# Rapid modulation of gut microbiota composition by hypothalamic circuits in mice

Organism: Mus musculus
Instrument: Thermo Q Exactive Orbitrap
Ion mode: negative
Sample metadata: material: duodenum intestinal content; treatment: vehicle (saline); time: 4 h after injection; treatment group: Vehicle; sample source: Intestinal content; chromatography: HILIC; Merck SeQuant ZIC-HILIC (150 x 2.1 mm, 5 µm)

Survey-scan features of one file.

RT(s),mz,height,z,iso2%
884,423.275,1.2e5,-,-
884,255.010,1.2e5,-,-
884,113.050,9.7e4,-,-
884,296.982,8.7e4,-,-
884,317.010,6.7e4,-,-
884,453.305,5.5e4,-,-
884,72.993,5.5e4,-,-
884,306.076,4.5e4,-,-
884,191.020,4.5e4,-,-
884,159.062,4.5e4,-,-
884,373.995,4.4e4,-,-
884,163.041,4.1e4,-,-
884,269.088,3.8e4,-,-
884,297.244,3.6e4,-,-
884,145.088,3.6e4,-,-
884,311.223,3.2e4,-,-
884,143.072,3.1e4,-,-
887,267.146,6.7e5,-,-
887,248.078,9.4e4,-,-
887,160.045,8.4e4,-,-
887,103.005,6.4e4,-,-
887,210.071,4.5e4,-,-
887,165.076,4.4e4,-,-
887,281.249,3.6e4,-,-
887,239.078,3.2e4,-,-
887,447.275,3.0e4,-,-
891,91.028,4.0e5,-,-
891,182.998,1.1e5,-,-
891,127.053,3.4e4,-,-
894,146.967,4.6e5,-,-
894,354.178,4.2e5,-,-
894,253.131,2.4e5,-,-
894,129.977,1.6e5,-,-
894,182.983,1.5e5,-,-
894,329.220,9.5e4,-,-
894,342.045,9.3e4,-,-
894,320.173,7.5e4,-,-
894,172.995,3.9e4,-,-
897,372.225,2.1e5,-,-
897,118.024,6.9e4,-,-
897,119.036,6.9e4,-,-
897,363.204,4.8e4,-,-
897,183.056,2.7e4,-,-
900,134.866,1.6e5,-,-
900,146.029,1.6e5,-,-
900,393.215,1.5e5,-,-
900,229.004,9.7e4,-,-
900,135.052,3.9e4,-,-
904,216.910,5.0e5,-,-
904,98.957,5.0e5,-,-
904,280.026,4.0e5,-,-
904,132.869,2.8e5,-,-
904,377.994,2.4e5,-,-
904,237.888,2.0e5,-,-
904,262.902,1.2e5,-,-
904,196.886,7.5e4,-,-
904,246.988,6.9e4,-,-
904,229.938,5.5e4,-,-
904,159.966,4.9e4,-,-
904,410.099,4.7e4,-,-
904,348.014,4.3e4,-,-
904,217.120,3.7e4,-,-
904,233.936,3.6e4,-,-
904,181.073,3.5e4,-,-
904,138.032,2.8e4,-,-
904,227.931,2.5e4,-,-
904,666.164,2.5e4,-,-
907,164.949,2.9e5,-,-
907,210.941,1.4e5,-,-
907,164.936,1.3e5,-,-
907,232.932,1.1e5,-,-
907,187.943,1.1e5,-,-
907,153.032,3.2e4,-,-
910,91.000,6.2e5,-,-
910,292.167,1.9e5,-,-
910,175.026,1.9e5,-,-
910,248.922,1.8e5,-,-
910,181.939,1.7e5,-,-
910,194.104,8.3e4,-,-
910,255.029,7.3e4,-,-
910,229.006,7.2e4,-,-
910,154.920,5.9e4,-,-
910,135.972,5.2e4,-,-
910,112.042,3.5e4,-,-
913,286.188,8.0e4,-,-
913,186.930,4.1e4,-,-
913,61.990,2.9e4,-,-
916,68.996,3.4e5,-,-
916,232.923,7.1e4,-,-
916,311.223,3.6e4,-,-
916,131.986,3.4e4,-,-
919,272.959,5.4e4,-,-
919,215.140,3.4e4,-,-
919,132.014,3.3e4,-,-
919,158.047,2.9e4,-,-
919,228.964,2.4e4,-,-
923,90.981,4.0e5,-,-
923,317.126,1.3e5,-,-
923,380.122,1.1e5,-,-
923,118.905,4.7e4,-,-
926,159.980,2.7e5,-,-
926,130.985,1.7e5,-,-
926,236.005,4.7e4,-,-
926,150.948,3.8e4,-,-
929,226.967,2.0e5,-,-
929,175.970,1.4e5,-,-
929,148.951,8.2e4,-,-
929,258.916,5.7e4,-,-
929,208.962,5.0e4,-,-
929,144.925,3.0e4,-,-
932,182.986,3.4e5,-,-
932,258.182,3.1e5,-,-
932,345.215,6.9e4,-,-
932,354.179,4.7e4,-,-
932,148.971,4.5e4,-,-
932,209.950,4.5e4,-,-
932,115.016,3.4e4,-,-
932,177.967,2.6e4,-,-
936,182.997,1.0e5,-,-
936,170.872,4.7e4,-,-
936,82.947,4.3e4,-,-
936,160.984,4.0e4,-,-
936,294.954,3.4e4,-,-
936,185.058,3.1e4,-,-
936,184.074,2.8e4,-,-
936,199.110,2.5e4,-,-
939,91.027,3.6e5,-,-
939,243.956,7.7e4,-,-
939,514.283,7.4e4,-,-
939,191.856,6.8e4,-,-
939,180.901,4.5e4,-,-
939,210.951,3.4e4,-,-
939,146.066,3.0e4,-,-
939,176.039,2.7e4,-,-
942,187.862,5.6e5,-,-
942,160.843,4.9e5,-,-
942,162.840,4.2e5,-,-
942,189.859,3.4e5,-,-
942,214.881,1.4e5,-,-
942,164.837,1.4e5,-,-
942,162.941,7.1e4,-,-
942,403.307,6.9e4,-,-
942,159.880,5.6e4,-,-
942,197.964,5.4e4,-,-
942,197.890,4.3e4,-,-
942,208.935,3.8e4,-,-
942,114.991,3.6e4,-,-
942,161.877,3.5e4,-,-
942,147.964,3.4e4,-,-
942,84.991,3.3e4,-,-
942,381.190,2.7e4,-,-
945,254.015,1.0e5,-,-
945,203.006,6.6e4,-,-
945,243.063,4.5e4,-,-
945,270.992,4.4e4,-,-
945,127.005,3.0e4,-,-
945,243.010,2.6e4,-,-
948,90.981,3.9e5,-,-
948,253.131,3.7e5,-,-
948,129.977,3.2e5,-,-
948,226.997,5.7e4,-,-
948,192.960,5.3e4,-,-
948,94.973,4.6e4,-,-
948,216.878,4.6e4,-,-
948,84.944,4.6e4,-,-
948,121.945,4.3e4,-,-
948,218.036,3.7e4,-,-
948,152.997,2.7e4,-,-
952,68.996,3.6e5,-,-
952,235.954,1.6e5,-,-
952,340.163,1.5e5,-,-
952,157.013,1.4e5,-,-
952,92.011,9.7e4,-,-
952,359.230,7.9e4,-,-
952,102.958,7.9e4,-,-
952,107.995,5.7e4,-,-
952,325.239,4.6e4,-,-
952,346.056,3.7e4,-,-
952,158.848,3.5e4,-,-
952,137.047,2.8e4,-,-
952,248.961,2.8e4,-,-
955,182.998,1.1e5,-,-
955,207.919,3.9e4,-,-
958,182.983,1.4e5,-,-
958,416.252,8.1e4,-,-
958,181.948,4.0e4,-,-
958,171.007,3.5e4,-,-
958,159.973,2.6e4,-,-
961,90.981,3.5e5,-,-
961,258.182,2.0e5,-,-
961,162.057,3.5e4,-,-
967,318.143,4.1e5,-,-
967,239.040,3.9e5,-,-
967,331.114,3.8e5,-,-
967,273.020,3.2e5,-,-
967,155.060,2.4e5,-,-
967,190.040,1.9e5,-,-
967,274.011,6.8e4,-,-
967,252.039,6.7e4,-,-
967,268.042,5.7e4,-,-
